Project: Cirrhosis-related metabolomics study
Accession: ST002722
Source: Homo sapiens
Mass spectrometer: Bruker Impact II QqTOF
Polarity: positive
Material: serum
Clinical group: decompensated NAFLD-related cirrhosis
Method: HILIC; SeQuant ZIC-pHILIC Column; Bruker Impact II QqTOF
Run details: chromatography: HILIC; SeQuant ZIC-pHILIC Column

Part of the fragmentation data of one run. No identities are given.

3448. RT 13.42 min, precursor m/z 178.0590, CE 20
84.0806 -> I=100

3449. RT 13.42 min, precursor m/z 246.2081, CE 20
246.2064 -> I=100

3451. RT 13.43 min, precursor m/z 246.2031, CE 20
246.2057 -> I=100 / 88.0757 -> I=34

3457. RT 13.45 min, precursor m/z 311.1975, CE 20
156.0761 -> I=100 / 311.2010 -> I=81

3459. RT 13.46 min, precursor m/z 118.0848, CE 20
118.0865 -> I=100

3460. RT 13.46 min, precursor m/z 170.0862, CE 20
96.0682 -> I=100 / 109.0761 -> I=41 / 124.0867 -> I=35 / 95.0599 -> I=31 / 126.1023 -> I=24 / 97.0757 -> I=18 / 83.0602 -> I=14 / 125.0714 -> I=12

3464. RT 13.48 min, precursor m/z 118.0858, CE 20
118.0867 -> I=100

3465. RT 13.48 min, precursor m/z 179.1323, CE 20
84.0803 -> I=100 / 70.0652 -> I=78

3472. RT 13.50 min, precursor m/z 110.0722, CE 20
83.0594 -> I=100

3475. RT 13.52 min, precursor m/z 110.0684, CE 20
82.0523 -> I=100

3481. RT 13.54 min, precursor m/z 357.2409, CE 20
357.2508 -> I=100

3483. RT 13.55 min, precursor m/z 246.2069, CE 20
246.2070 -> I=100 / 88.0752 -> I=42
